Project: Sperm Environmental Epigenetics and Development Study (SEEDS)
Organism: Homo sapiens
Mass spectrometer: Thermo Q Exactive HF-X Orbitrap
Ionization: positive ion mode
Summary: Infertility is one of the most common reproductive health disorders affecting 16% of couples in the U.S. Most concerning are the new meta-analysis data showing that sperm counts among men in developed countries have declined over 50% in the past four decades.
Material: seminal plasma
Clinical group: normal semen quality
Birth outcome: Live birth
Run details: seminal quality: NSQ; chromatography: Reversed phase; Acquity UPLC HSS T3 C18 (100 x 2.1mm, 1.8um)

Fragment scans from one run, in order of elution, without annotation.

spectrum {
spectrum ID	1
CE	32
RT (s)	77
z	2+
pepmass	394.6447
#m/e,RelativeIntensity [%]
60.045,57
89.940,13
137.046,21
145.966,14
161.961,18
171.077,13
175.119,23
187.941,15
258.108,16
304.161,20
345.656,100
346.158,26
433.203,16
631.270,20
}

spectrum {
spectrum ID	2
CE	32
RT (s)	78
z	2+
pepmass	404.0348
#m/e,RelativeIntensity [%]
110.071,15
129.019,11
129.101,10
134.005,16
136.076,22
144.008,12
156.077,12
156.996,9
175.119,13
176.123,11
180.000,32
181.998,14
189.006,28
212.008,100
}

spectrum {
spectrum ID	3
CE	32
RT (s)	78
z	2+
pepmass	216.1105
#m/e,RelativeIntensity [%]
82.065,28
84.044,78
84.081,77
102.055,19
110.060,100
128.071,60
129.102,36
130.087,30
142.586,16
147.113,24
155.081,14
198.982,18
258.145,26
284.157,22
}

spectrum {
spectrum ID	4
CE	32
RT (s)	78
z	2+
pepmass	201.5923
#m/e,RelativeIntensity [%]
56.050,46
58.065,34
84.045,23
110.071,71
128.107,23
136.076,12
139.076,9
156.077,100
157.081,8
184.134,39
273.134,8
299.115,13
301.129,14
319.144,10
}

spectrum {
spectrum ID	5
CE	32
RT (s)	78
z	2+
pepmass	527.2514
#m/e,RelativeIntensity [%]
84.081,29
105.066,21
110.071,40
129.103,58
130.086,12
147.112,16
216.096,15
240.135,9
262.141,14
378.138,13
518.246,8
527.253,100
681.851,20
682.351,18
}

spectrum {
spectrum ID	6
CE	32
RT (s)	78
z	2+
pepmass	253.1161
#m/e,RelativeIntensity [%]
61.040,18
70.065,7
84.044,100
102.055,6
110.071,19
116.071,9
129.019,4
235.110,33
244.112,12
247.140,21
340.161,4
358.172,26
359.175,5
376.182,12
}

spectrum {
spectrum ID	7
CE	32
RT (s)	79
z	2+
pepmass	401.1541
#m/e,RelativeIntensity [%]
70.065,41
110.072,20
112.087,32
113.071,17
115.087,30
116.071,37
158.092,73
175.119,100
181.059,13
201.099,22
244.141,17
272.135,23
341.143,16
384.148,18
}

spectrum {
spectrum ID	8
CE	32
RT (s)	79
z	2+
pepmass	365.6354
#m/e,RelativeIntensity [%]
70.029,95
74.060,53
84.045,69
110.071,100
120.066,90
126.055,56
130.050,40
138.055,90
168.066,55
204.090,46
253.093,83
276.047,35
348.121,40
357.123,55
}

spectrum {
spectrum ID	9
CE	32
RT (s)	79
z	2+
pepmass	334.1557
#m/e,RelativeIntensity [%]
84.044,6
84.081,5
91.054,7
119.049,11
129.102,12
134.045,4
136.076,100
137.079,6
198.125,4
244.139,5
261.117,8
334.156,6
358.175,4
504.241,16
}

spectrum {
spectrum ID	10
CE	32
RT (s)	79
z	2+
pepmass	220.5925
#m/e,RelativeIntensity [%]
82.065,17
84.044,48
110.059,38
110.072,100
128.071,13
147.066,18
155.975,18
156.077,55
197.603,18
201.953,19
211.587,11
249.098,21
267.109,19
285.129,9
}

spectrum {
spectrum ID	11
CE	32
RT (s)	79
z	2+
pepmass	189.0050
#m/e,RelativeIntensity [%]
84.045,7
85.028,100
87.044,3
102.055,3
103.039,12
116.071,7
117.074,6
118.075,15
124.990,3
130.050,15
139.003,5
143.002,4
}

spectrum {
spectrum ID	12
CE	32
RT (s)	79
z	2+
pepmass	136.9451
#m/e,RelativeIntensity [%]
94.040,91
110.035,100
119.035,94
}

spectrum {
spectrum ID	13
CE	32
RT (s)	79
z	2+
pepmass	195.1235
#m/e,RelativeIntensity [%]
69.070,11
84.044,21
84.081,27
86.097,100
121.040,53
125.071,28
128.987,6
129.103,45
130.086,17
147.113,16
153.066,9
157.099,6
240.135,8
258.145,35
}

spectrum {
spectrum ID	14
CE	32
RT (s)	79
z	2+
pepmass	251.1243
#m/e,RelativeIntensity [%]
70.065,100
85.029,8
87.033,6
88.039,16
116.071,44
171.077,12
213.088,8
233.015,17
255.108,30
272.135,24
315.178,10
358.183,9
386.178,18
387.163,30
}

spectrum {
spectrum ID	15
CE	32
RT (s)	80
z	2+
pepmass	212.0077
#m/e,RelativeIntensity [%]
92.992,19
101.996,25
125.000,40
134.005,75
135.002,51
140.986,21
144.008,45
147.992,57
156.998,95
158.995,36
159.047,23
177.058,23
180.000,100
195.077,74
}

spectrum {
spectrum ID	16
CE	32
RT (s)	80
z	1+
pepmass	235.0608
#m/e,RelativeIntensity [%]
217.050,4
235.061,100
}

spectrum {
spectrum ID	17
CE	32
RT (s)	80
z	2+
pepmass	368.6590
#m/e,RelativeIntensity [%]
60.045,100
105.066,28
116.071,12
158.093,18
175.119,43
203.067,28
304.166,42
307.625,23
316.138,14
359.654,26
368.662,22
433.207,44
534.252,31
649.276,19
}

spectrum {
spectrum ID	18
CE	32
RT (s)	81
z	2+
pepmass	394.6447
#m/e,RelativeIntensity [%]
60.045,27
123.053,41
151.048,54
152.032,54
169.058,100
193.058,29
249.047,41
267.061,47
272.968,28
284.001,31
345.654,34
350.096,31
377.067,27
378.091,74
}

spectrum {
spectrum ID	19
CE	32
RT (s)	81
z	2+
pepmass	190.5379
#m/e,RelativeIntensity [%]
84.044,17
96.996,4
111.011,5
126.017,9
130.050,35
131.016,10
135.024,6
144.065,6
158.982,5
159.047,100
176.990,5
177.057,18
233.016,21
251.027,24
}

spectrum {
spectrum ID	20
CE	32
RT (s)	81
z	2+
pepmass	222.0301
#m/e,RelativeIntensity [%]
104.993,7
113.998,5
117.011,16
126.017,100
126.518,9
135.022,80
135.523,7
159.047,7
168.027,7
181.016,21
190.022,21
204.020,4
225.044,5
251.025,6
}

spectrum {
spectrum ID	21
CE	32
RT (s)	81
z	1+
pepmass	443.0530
#m/e,RelativeIntensity [%]
158.979,5
176.989,6
215.005,16
233.015,51
248.988,4
251.026,100
266.998,5
269.036,24
294.975,3
351.001,4
407.028,27
425.037,22
443.051,10
}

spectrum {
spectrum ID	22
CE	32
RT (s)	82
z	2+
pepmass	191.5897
#m/e,RelativeIntensity [%]
70.065,15
84.044,5
96.995,7
110.072,6
111.011,10
116.071,7
131.016,15
137.071,20
159.047,100
160.049,11
176.082,9
177.058,29
177.956,6
204.077,8
}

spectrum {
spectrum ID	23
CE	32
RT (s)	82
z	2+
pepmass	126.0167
#m/e,RelativeIntensity [%]
57.034,8
80.049,22
81.034,10
83.060,15
84.045,100
95.988,11
98.060,14
104.993,51
108.043,44
108.055,8
109.041,38
113.998,48
134.942,14
152.954,11
}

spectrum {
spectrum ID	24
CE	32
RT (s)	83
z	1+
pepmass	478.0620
#m/e,RelativeIntensity [%]
183.911,4
235.981,6
246.902,5
267.000,5
270.940,4
294.976,5
307.946,5
325.958,5
349.993,7
351.001,15
368.004,25
406.020,9
424.031,100
442.044,10
}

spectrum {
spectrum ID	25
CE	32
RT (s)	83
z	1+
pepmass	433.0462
#m/e,RelativeIntensity [%]
236.902,8
254.911,39
261.060,6
292.927,11
298.952,7
310.935,7
316.962,32
334.973,24
340.999,10
359.009,100
372.990,16
397.023,25
415.036,85
433.046,61
}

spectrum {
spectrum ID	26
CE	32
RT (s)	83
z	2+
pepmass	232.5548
#m/e,RelativeIntensity [%]
126.017,24
134.977,25
135.008,29
158.980,20
159.047,88
177.058,30
184.012,19
196.031,21
205.037,91
205.538,22
214.042,100
214.543,24
215.004,30
251.026,54
}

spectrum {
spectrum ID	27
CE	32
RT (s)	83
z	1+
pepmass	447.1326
#m/e,RelativeIntensity [%]
235.061,100
237.007,5
255.018,10
393.067,3
411.024,10
429.035,4
}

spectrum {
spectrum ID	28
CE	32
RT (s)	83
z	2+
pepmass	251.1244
#m/e,RelativeIntensity [%]
70.065,16
116.070,9
158.979,29
159.048,6
176.989,23
187.026,8
195.000,5
212.990,4
215.005,33
233.015,100
255.111,5
269.036,6
272.139,4
387.167,5
}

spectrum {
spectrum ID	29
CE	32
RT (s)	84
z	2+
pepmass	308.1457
#m/e,RelativeIntensity [%]
70.065,100
87.055,28
88.039,29
116.071,60
130.050,25
161.045,38
179.056,34
270.115,11
280.007,11
289.991,30
386.204,11
442.172,10
501.222,20
511.226,11
}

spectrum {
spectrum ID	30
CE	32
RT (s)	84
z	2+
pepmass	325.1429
#m/e,RelativeIntensity [%]
70.029,49
74.060,27
84.044,32
98.060,29
143.082,22
171.077,57
175.119,60
189.087,38
279.630,100
304.161,72
307.623,32
316.138,22
415.193,22
433.205,87
}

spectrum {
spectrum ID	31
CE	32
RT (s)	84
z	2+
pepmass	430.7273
#m/e,RelativeIntensity [%]
84.045,13
84.081,49
102.055,8
129.102,100
141.066,13
159.077,16
187.071,8
187.108,13
204.134,16
240.135,16
337.693,11
430.727,84
529.263,6
546.294,7
}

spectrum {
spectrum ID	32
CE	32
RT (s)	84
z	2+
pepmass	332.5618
#m/e,RelativeIntensity [%]
97.028,12
120.065,8
123.055,100
124.059,5
136.062,78
137.065,4
159.047,77
177.058,30
232.082,6
243.068,9
261.079,12
315.055,5
348.072,6
428.035,14
}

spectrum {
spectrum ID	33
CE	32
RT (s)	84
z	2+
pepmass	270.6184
#m/e,RelativeIntensity [%]
110.071,100
111.075,68
119.050,7
129.102,14
136.076,37
139.069,6
156.076,8
157.079,8
210.024,21
224.159,22
226.117,6
246.969,10
252.153,32
377.166,6
}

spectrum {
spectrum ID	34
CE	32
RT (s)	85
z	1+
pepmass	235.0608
#m/e,RelativeIntensity [%]
217.051,4
235.061,100
}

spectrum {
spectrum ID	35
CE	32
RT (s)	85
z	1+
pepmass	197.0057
#m/e,RelativeIntensity [%]
197.006,100
197.051,12
}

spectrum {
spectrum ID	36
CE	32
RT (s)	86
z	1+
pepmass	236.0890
#m/e,RelativeIntensity [%]
59.018,1
59.025,1
165.065,2
166.073,20
166.104,1
194.068,4
218.054,2
236.087,100
}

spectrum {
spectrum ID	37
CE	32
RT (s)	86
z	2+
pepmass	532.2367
#m/e,RelativeIntensity [%]
84.044,84
84.081,46
87.056,29
101.071,46
102.055,35
106.050,59
129.102,70
141.066,76
159.077,99
186.088,27
187.072,100
217.082,47
424.201,31
523.233,38
}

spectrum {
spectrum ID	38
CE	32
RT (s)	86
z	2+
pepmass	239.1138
#m/e,RelativeIntensity [%]
84.045,16
110.071,100
116.966,21
130.982,34
131.119,22
142.048,42
144.998,85
156.077,54
166.098,47
195.074,82
211.009,23
216.112,43
322.151,17
340.162,13
}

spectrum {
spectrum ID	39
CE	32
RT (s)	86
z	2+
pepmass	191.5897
#m/e,RelativeIntensity [%]
70.065,49
110.072,27
127.956,25
137.071,78
139.003,100
144.958,22
145.967,32
146.027,37
157.014,94
159.048,90
159.946,25
176.082,35
177.956,31
204.076,27
}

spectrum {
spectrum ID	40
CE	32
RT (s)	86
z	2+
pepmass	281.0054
#m/e,RelativeIntensity [%]
111.008,5
115.995,5
139.003,29
143.002,7
152.032,8
157.013,28
161.012,5
168.981,8
184.992,12
186.992,19
205.002,9
265.019,6
283.030,16
299.062,100
}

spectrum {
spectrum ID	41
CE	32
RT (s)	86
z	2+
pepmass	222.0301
#m/e,RelativeIntensity [%]
104.994,7
117.012,13
126.017,100
126.056,6
126.517,9
135.022,88
135.523,7
138.055,10
168.028,8
176.076,9
181.017,20
190.022,19
225.043,36
251.025,7
}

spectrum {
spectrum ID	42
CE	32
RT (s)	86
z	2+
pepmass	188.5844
#m/e,RelativeIntensity [%]
70.065,14
72.937,4
110.072,6
111.007,5
116.071,66
117.074,100
118.075,7
136.076,9
139.003,22
143.003,4
157.014,8
160.953,11
170.915,5
206.960,11
}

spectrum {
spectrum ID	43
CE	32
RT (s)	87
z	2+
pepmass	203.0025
#m/e,RelativeIntensity [%]
72.937,34
90.948,35
112.112,51
112.969,62
115.995,37
125.000,34
129.139,100
130.980,21
149.000,19
156.958,96
161.990,43
170.995,53
174.969,81
212.971,22
}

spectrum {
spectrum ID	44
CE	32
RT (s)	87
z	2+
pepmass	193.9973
#m/e,RelativeIntensity [%]
89.007,9
106.989,12
111.008,12
115.994,100
125.000,64
139.002,39
149.000,22
157.013,10
168.980,8
175.986,10
184.992,8
186.992,13
212.971,23
230.981,22
}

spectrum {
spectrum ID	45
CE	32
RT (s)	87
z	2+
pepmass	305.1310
#m/e,RelativeIntensity [%]
56.050,22
60.045,26
84.044,67
84.081,24
88.039,15
102.055,17
104.053,58
106.050,82
129.102,100
130.050,14
226.119,21
337.149,14
355.161,34
486.203,20
}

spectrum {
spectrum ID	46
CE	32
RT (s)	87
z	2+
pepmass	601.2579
#m/e,RelativeIntensity [%]
84.081,9
110.071,60
129.102,10
167.093,6
187.072,5
195.086,15
217.082,5
306.121,7
324.128,5
439.157,9
510.198,6
548.733,5
592.742,6
601.259,100
}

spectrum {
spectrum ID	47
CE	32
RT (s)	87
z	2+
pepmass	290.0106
#m/e,RelativeIntensity [%]
111.008,16
124.993,12
139.003,89
143.001,17
157.013,100
161.989,25
168.981,19
170.995,50
172.993,12
186.991,43
193.997,47
203.002,35
205.002,23
248.993,13
}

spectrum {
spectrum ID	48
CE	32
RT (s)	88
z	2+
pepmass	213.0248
#m/e,RelativeIntensity [%]
88.076,6
95.013,34
104.993,9
110.071,25
113.999,15
117.012,17
126.017,100
126.518,9
135.022,82
135.524,7
159.048,6
195.015,5
196.064,6
230.982,7
}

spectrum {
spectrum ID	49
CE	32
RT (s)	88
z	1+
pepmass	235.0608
#m/e,RelativeIntensity [%]
110.984,1
217.050,4
235.061,100
}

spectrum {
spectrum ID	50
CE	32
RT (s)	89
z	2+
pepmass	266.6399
#m/e,RelativeIntensity [%]
55.055,11
70.065,16
72.081,100
84.044,21
102.055,20
130.050,12
148.061,11
174.059,13
239.150,34
248.988,32
256.177,12
259.093,10
415.196,15
433.204,49
}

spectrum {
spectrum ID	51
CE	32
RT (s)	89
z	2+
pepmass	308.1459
#m/e,RelativeIntensity [%]
70.029,17
70.065,100
87.055,41
88.039,26
116.071,57
185.056,25
196.061,10
278.629,10
386.214,41
441.183,12
442.173,15
484.181,9
501.238,23
511.226,9
}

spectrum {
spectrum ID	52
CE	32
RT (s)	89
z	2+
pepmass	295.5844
#m/e,RelativeIntensity [%]
84.045,56
102.055,55
106.050,34
124.991,34
129.102,38
136.076,50
137.078,24
160.974,27
200.063,33
208.057,31
248.993,31
266.958,47
272.583,98
295.585,100
}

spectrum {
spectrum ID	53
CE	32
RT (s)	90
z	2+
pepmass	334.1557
#m/e,RelativeIntensity [%]
84.045,8
84.081,8
91.054,8
119.049,11
129.102,14
130.050,3
136.076,100
137.079,7
147.076,4
198.124,3
226.122,5
244.139,5
261.117,7
504.241,18
}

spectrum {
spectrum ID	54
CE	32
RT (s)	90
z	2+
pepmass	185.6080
#m/e,RelativeIntensity [%]
56.050,4
74.060,7
84.044,33
98.060,4
110.072,6
124.038,5
126.055,100
138.055,7
140.071,5
144.066,19
144.998,4
156.077,18
168.066,8
}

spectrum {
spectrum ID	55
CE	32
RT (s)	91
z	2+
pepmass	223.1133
#m/e,RelativeIntensity [%]
207.033,23
209.012,6
225.043,100
227.022,8
}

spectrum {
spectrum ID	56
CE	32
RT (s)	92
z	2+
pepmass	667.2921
#m/e,RelativeIntensity [%]
110.072,18
129.102,19
130.087,4
147.113,8
195.087,5
226.121,5
227.067,4
244.135,5
262.139,7
373.175,4
594.234,6
658.290,6
658.787,4
667.296,100
}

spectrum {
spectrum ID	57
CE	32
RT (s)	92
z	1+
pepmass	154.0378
#m/e,RelativeIntensity [%]
82.104,3
110.035,36
111.039,100
117.935,6
136.015,51
136.037,5
137.018,89
}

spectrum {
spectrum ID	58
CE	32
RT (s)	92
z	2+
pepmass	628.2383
#m/e,RelativeIntensity [%]
110.070,25
126.055,92
127.037,24
138.055,100
168.066,48
204.087,97
244.092,45
272.573,24
319.926,23
363.149,55
566.228,65
720.461,23
728.672,23
747.194,28
}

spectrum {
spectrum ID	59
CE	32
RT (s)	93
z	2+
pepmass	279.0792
#m/e,RelativeIntensity [%]
70.065,17
98.797,18
104.053,33
112.113,31
117.859,16
149.024,100
}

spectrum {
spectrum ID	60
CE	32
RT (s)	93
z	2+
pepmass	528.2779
#m/e,RelativeIntensity [%]
84.045,13
84.081,23
110.072,24
129.102,72
130.050,13
147.077,16
195.086,13
234.108,15
323.180,8
419.225,12
519.272,59
519.772,31
528.278,100
556.283,16
}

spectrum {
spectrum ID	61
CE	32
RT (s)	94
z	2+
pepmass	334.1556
#m/e,RelativeIntensity [%]
78.775,10
119.049,13
136.076,100
170.915,26
188.925,17
222.063,16
240.071,27
272.959,53
287.971,34
288.959,44
316.066,10
316.950,26
367.169,9
371.524,10
}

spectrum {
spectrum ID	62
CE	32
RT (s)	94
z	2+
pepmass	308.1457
#m/e,RelativeIntensity [%]
70.065,90
87.055,64
116.070,60
183.827,29
185.055,49
238.015,75
244.991,41
246.058,35
247.045,100
254.013,42
256.045,30
263.064,31
386.211,72
501.240,36
}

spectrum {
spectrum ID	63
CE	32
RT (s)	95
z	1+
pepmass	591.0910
#m/e,RelativeIntensity [%]
72.937,7
136.076,18
192.011,20
194.974,7
208.005,16
236.002,5
238.017,7
254.011,100
348.017,21
366.026,23
371.067,6
392.007,41
399.066,9
417.074,56
}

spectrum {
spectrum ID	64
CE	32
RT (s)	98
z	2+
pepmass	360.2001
#m/e,RelativeIntensity [%]
84.081,100
86.096,39
106.050,17
129.102,66
134.045,9
226.119,13
244.130,12
285.170,8
299.168,5
351.687,25
352.187,6
355.161,5
360.200,57
373.173,7
}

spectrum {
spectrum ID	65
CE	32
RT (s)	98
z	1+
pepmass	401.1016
#m/e,RelativeIntensity [%]
56.965,13
147.983,15
165.994,21
184.004,10
192.033,12
194.050,6
220.029,20
224.021,5
238.039,97
256.049,46
356.081,7
383.091,6
384.077,5
401.102,100
}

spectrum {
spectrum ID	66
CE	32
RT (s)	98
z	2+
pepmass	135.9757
#m/e,RelativeIntensity [%]
91.054,100
109.064,4
118.065,7
119.049,81
}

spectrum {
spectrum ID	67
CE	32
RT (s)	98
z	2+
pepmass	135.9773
#m/e,RelativeIntensity [%]
91.054,100
118.065,7
119.049,89
}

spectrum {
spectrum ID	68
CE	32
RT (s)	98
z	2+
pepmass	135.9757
#m/e,RelativeIntensity [%]
91.054,100
109.064,3
118.065,7
119.049,88
}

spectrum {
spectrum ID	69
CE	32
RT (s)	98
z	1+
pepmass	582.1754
#m/e,RelativeIntensity [%]
220.030,10
238.038,35
256.047,15
401.101,100
}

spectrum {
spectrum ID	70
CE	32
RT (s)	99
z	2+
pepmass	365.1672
#m/e,RelativeIntensity [%]
70.029,13
70.065,100
87.055,49
88.040,23
98.024,11
116.071,73
184.074,12
212.066,12
318.624,11
348.142,19
386.214,16
501.239,19
581.205,10
615.266,14
}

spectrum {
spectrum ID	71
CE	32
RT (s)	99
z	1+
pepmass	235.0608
#m/e,RelativeIntensity [%]
70.065,1
84.044,1
98.975,1
102.055,2
106.050,2
110.071,5
166.062,2
174.996,2
216.994,4
217.047,3
235.061,100
}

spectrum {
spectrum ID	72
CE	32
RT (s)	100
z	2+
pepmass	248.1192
#m/e,RelativeIntensity [%]
60.081,11
85.028,100
87.044,7
90.055,4
103.039,23
110.071,14
144.102,5
145.051,4
156.076,9
189.076,32
203.049,6
239.113,7
}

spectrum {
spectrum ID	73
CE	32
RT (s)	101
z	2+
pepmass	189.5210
#m/e,RelativeIntensity [%]
84.044,56
102.055,100
134.510,52
136.508,40
143.515,34
145.513,44
148.508,29
157.513,36
158.997,34
159.510,61
166.518,63
172.098,49
184.975,34
202.987,38
}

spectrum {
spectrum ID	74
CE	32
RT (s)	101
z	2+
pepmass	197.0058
#m/e,RelativeIntensity [%]
84.045,47
102.054,79
130.982,88
142.496,40
143.516,37
152.071,94
156.493,87
159.511,59
165.501,84
166.517,65
170.492,40
179.497,43
197.002,100
201.979,37
}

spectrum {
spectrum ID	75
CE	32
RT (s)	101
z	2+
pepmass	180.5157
#m/e,RelativeIntensity [%]
69.034,7
70.065,7
81.034,16
84.044,7
84.960,13
85.028,6
87.044,60
94.065,100
95.069,7
109.029,24
112.992,9
135.069,14
147.966,6
148.043,6
}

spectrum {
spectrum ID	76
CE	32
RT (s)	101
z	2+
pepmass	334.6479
#m/e,RelativeIntensity [%]
84.044,4
84.081,7
91.054,7
119.049,11
129.102,22
130.050,5
136.076,100
137.080,7
198.124,5
226.118,8
244.132,8
262.096,5
334.648,6
505.225,16
}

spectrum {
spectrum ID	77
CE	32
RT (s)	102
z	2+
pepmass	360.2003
#m/e,RelativeIntensity [%]
84.081,100
86.097,38
106.050,16
129.102,71
226.119,10
244.131,10
285.168,8
293.681,6
299.168,6
307.677,5
351.688,25
352.187,8
360.200,55
373.174,8
}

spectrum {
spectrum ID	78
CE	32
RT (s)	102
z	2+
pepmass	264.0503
#m/e,RelativeIntensity [%]
57.034,53
73.028,34
85.028,51
110.976,36
113.035,70
115.039,55
133.050,83
150.982,47
168.992,100
187.003,94
223.002,32
241.013,35
253.013,32
281.019,66
}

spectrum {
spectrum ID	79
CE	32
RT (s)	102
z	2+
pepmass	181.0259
#m/e,RelativeIntensity [%]
70.065,10
81.034,18
84.045,6
84.960,7
105.934,11
109.028,27
119.049,18
123.044,29
136.039,6
136.076,100
147.044,21
149.024,4
149.962,13
165.055,57
}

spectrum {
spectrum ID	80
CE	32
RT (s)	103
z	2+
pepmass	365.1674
#m/e,RelativeIntensity [%]
70.065,100
87.055,44
88.039,18
98.024,12
116.071,65
184.073,11
212.066,11
327.136,9
348.137,21
386.207,11
501.241,18
581.198,10
598.233,9
615.273,13
}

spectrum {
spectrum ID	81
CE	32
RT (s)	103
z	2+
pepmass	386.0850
#m/e,RelativeIntensity [%]
57.034,19
85.029,23
113.035,45
115.039,28
133.050,64
150.982,28
168.992,25
198.029,30
208.037,31
223.003,24
263.009,59
264.051,100
264.551,18
395.051,62
}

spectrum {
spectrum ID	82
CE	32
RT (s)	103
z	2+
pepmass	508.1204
#m/e,RelativeIntensity [%]
85.028,7
113.035,28
115.039,11
133.050,24
150.982,7
168.993,6
198.030,11
208.037,11
223.003,10
263.009,23
264.051,100
264.552,18
283.024,7
395.051,30
}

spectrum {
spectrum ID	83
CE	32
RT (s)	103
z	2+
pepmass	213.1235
#m/e,RelativeIntensity [%]
70.065,100
116.071,40
213.123,98
}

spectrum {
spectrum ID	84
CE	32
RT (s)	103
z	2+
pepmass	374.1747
#m/e,RelativeIntensity [%]
84.045,34
84.081,15
101.071,21
102.055,22
129.102,21
130.050,64
131.053,26
136.076,28
147.077,100
148.080,42
182.063,13
195.088,14
228.069,19
365.662,14
}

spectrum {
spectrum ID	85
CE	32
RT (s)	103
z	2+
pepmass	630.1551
#m/e,RelativeIntensity [%]
113.035,25
115.039,9
133.050,20
208.036,8
223.003,7
263.009,16
264.051,100
264.552,15
320.062,8
386.086,33
386.586,8
395.051,25
413.060,7
527.092,9
}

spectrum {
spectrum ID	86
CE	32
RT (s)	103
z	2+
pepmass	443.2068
#m/e,RelativeIntensity [%]
84.045,7
102.055,9
110.071,96
183.113,14
201.124,9
367.684,16
376.689,21
390.685,18
399.692,8
434.202,33
434.702,11
443.207,100
615.310,9
643.305,12
}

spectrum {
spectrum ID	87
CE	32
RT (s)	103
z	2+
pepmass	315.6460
#m/e,RelativeIntensity [%]
70.065,100
84.045,16
102.055,7
112.087,8
116.071,49
201.011,5
219.020,7
226.598,7
249.602,10
383.166,16
426.213,7
469.216,6
497.209,21
498.196,33
}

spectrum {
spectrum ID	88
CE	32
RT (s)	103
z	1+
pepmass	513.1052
#m/e,RelativeIntensity [%]
157.007,43
175.019,28
191.025,26
199.017,24
215.024,29
227.025,22
229.039,66
239.025,23
257.034,100
259.039,20
267.050,20
269.032,45
285.039,45
287.045,28
}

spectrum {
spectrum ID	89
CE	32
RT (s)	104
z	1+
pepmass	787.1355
#m/e,RelativeIntensity [%]
184.965,29
226.976,36
238.975,72
240.991,16
244.986,18
250.976,10
256.986,15
268.986,30
278.981,100
298.996,46
317.006,74
383.010,8
411.023,71
543.063,44
}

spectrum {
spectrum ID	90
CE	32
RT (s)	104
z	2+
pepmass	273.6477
#m/e,RelativeIntensity [%]
70.029,76
72.081,60
84.081,25
101.072,24
129.102,100
130.087,21
145.060,24
147.113,29
157.098,21
173.057,18
226.119,41
257.162,22
258.145,57
431.260,38
}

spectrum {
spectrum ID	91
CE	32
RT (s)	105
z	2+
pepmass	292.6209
#m/e,RelativeIntensity [%]
84.081,19
85.028,27
131.071,13
226.104,17
226.595,55
235.109,15
235.601,18
247.600,30
275.104,13
275.597,17
283.617,19
284.108,100
284.610,27
292.621,92
}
